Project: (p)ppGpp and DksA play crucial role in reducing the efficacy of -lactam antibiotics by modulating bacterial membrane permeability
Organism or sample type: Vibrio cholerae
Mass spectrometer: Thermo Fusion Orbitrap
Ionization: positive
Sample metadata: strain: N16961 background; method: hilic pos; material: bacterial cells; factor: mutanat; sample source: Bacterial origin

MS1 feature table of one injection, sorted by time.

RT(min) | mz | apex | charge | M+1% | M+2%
20.98 | 182.190 | 1.3e4 | - | - | -
21.00 | 185.165 | 1.7e4 | - | - | -
21.00 | 198.160 | 5.1e3 | - | - | -
21.06 | 206.154 | 9.3e3 | - | - | -
21.06 | 156.150 | 4.8e3 | - | - | -
21.09 | 155.154 | 8.0e3 | - | - | -
21.09 | 314.799 | 5.7e3 | - | - | -
21.09 | 705.419 | 5.3e3 | - | - | -
21.09 | 141.913 | 5.1e3 | - | - | -
21.09 | 197.873 | 4.7e3 | - | - | -
21.12 | 212.176 | 1.7e4 | - | - | -
21.12 | 570.536 | 5.0e3 | - | - | -
21.12 | 416.616 | 4.7e3 | - | - | -
21.15 | 192.175 | 6.0e3 | - | - | -
21.15 | 112.051 | 5.7e3 | - | - | -
21.15 | 115.050 | 4.7e3 | - | - | -
21.21 | 306.300 | 6.4e3 | - | - | -
21.21 | 169.037 | 5.0e3 | - | - | -
21.27 | 246.160 | 5.4e3 | - | - | -
21.27 | 624.436 | 4.6e3 | - | - | -
21.33 | 192.138 | 1.3e4 | - | - | -
21.33 | 659.440 | 6.9e3 | - | - | -
21.33 | 441.637 | 6.4e3 | - | - | -
21.33 | 627.492 | 6.0e3 | - | - | -
21.33 | 496.421 | 4.9e3 | - | - | -
21.33 | 173.129 | 4.8e3 | - | - | -
21.39 | 512.564 | 6.2e3 | - | - | -
21.39 | 532.532 | 6.0e3 | - | - | -
21.39 | 243.288 | 5.4e3 | - | - | -
21.39 | 952.241 | 5.3e3 | - | - | -
21.39 | 329.173 | 4.7e3 | - | - | -
21.42 | 178.123 | 2.9e4 | 1 | 12 | -
21.42 | 494.566 | 5.3e3 | - | - | -
21.42 | 557.554 | 5.2e3 | - | - | -
21.42 | 331.762 | 5.0e3 | - | - | -
21.42 | 390.729 | 4.6e3 | - | - | -
21.45 | 567.537 | 5.8e3 | - | - | -
21.45 | 703.422 | 5.5e3 | - | - | -
21.51 | 416.215 | 4.9e3 | - | - | -
21.51 | 512.416 | 4.8e3 | - | - | -
21.54 | 663.435 | 7.3e3 | - | - | -
21.54 | 314.799 | 5.4e3 | - | - | -
21.57 | 658.509 | 4.8e3 | - | - | -
21.60 | 752.333 | 5.8e3 | - | - | -
21.60 | 403.697 | 4.8e3 | - | - | -
21.63 | 143.118 | 4.8e4 | - | - | -
21.63 | 226.180 | 6.7e3 | - | - | -
21.63 | 197.873 | 5.6e3 | - | - | -
21.63 | 436.634 | 4.8e3 | - | - | -
21.68 | 721.393 | 6.4e3 | - | - | -
21.68 | 706.354 | 4.6e3 | - | - | -
21.71 | 101.107 | 6.5e3 | - | - | -
21.71 | 606.465 | 5.4e3 | - | - | -
21.74 | 988.107 | 5.7e3 | - | - | -
21.74 | 712.345 | 4.9e3 | - | - | -
21.77 | 766.310 | 5.8e3 | - | - | -
21.77 | 153.127 | 4.8e3 | - | - | -
21.80 | 351.330 | 5.7e3 | - | - | -
21.80 | 973.170 | 4.9e3 | - | - | -
21.80 | 624.436 | 4.7e3 | - | - | -
21.83 | 567.537 | 5.4e3 | - | - | -
21.83 | 89.060 | 4.7e3 | - | - | -
21.86 | 143.118 | 5.0e4 | 1 | 10 | -
21.86 | 680.398 | 6.2e3 | - | - | -
21.86 | 614.450 | 5.5e3 | - | - | -
21.86 | 915.337 | 4.9e3 | - | - | -
21.86 | 324.741 | 4.6e3 | - | - | -
21.89 | 538.163 | 5.7e3 | - | - | -
21.89 | 891.449 | 5.2e3 | - | - | -
21.92 | 178.134 | 8.2e3 | - | - | -
21.92 | 414.215 | 5.3e3 | - | - | -
21.92 | 867.486 | 4.8e3 | - | - | -
21.92 | 251.981 | 4.8e3 | - | - | -
21.92 | 116.071 | 4.5e3 | - | - | -
21.95 | 226.159 | 5.6e3 | - | - | -
21.98 | 990.105 | 6.3e3 | - | - | -
22.01 | 184.144 | 3.5e4 | 1 | 11 | -
22.01 | 351.330 | 6.2e3 | - | - | -
22.01 | 306.300 | 4.6e3 | - | - | -
22.04 | 230.810 | 4.8e3 | - | - | -
22.07 | 331.762 | 4.5e3 | - | - | -
22.10 | 70.065 | 4.8e3 | - | - | -
22.19 | 128.143 | 1.3e4 | - | - | -
22.19 | 400.641 | 6.9e3 | - | - | -
22.19 | 953.201 | 5.3e3 | - | - | -
22.19 | 702.413 | 5.2e3 | - | - | -
22.22 | 190.823 | 5.4e3 | - | - | -
22.22 | 388.731 | 4.8e3 | - | - | -
22.25 | 515.570 | 7.0e3 | - | - | -
22.25 | 99.117 | 5.1e3 | - | - | -
22.25 | 153.127 | 4.8e3 | - | - | -
22.28 | 416.215 | 5.1e3 | - | - | -
22.31 | 304.300 | 5.4e3 | - | - | -
22.31 | 978.125 | 5.2e3 | - | - | -
22.31 | 773.858 | 5.1e3 | - | - | -
22.31 | 494.566 | 5.1e3 | - | - | -
22.31 | 918.295 | 4.8e3 | - | - | -
22.33 | 846.557 | 5.3e3 | - | - | -
22.33 | 930.274 | 4.9e3 | - | - | -
22.36 | 394.347 | 6.1e3 | - | - | -
22.36 | 124.087 | 5.2e3 | - | - | -
22.39 | 115.075 | 6.3e3 | - | - | -
22.42 | 966.217 | 5.8e3 | - | - | -
22.45 | 915.336 | 5.0e3 | - | - | -
22.48 | 778.814 | 4.6e3 | - | - | -
22.48 | 207.159 | 4.5e3 | - | - | -
22.51 | 805.735 | 5.5e3 | - | - | -
22.51 | 870.520 | 5.4e3 | - | - | -
22.51 | 257.248 | 4.9e3 | - | - | -
22.54 | 827.625 | 5.1e3 | - | - | -
22.57 | 780.811 | 5.6e3 | - | - | -
22.57 | 682.487 | 5.1e3 | - | - | -
22.57 | 425.663 | 5.1e3 | - | - | -
22.60 | 567.536 | 5.7e3 | - | - | -
22.63 | 936.266 | 5.0e3 | - | - | -
22.69 | 310.310 | 4.8e3 | - | - | -
22.75 | 274.246 | 4.7e3 | - | - | -
22.87 | 139.070 | 4.5e3 | - | - | -
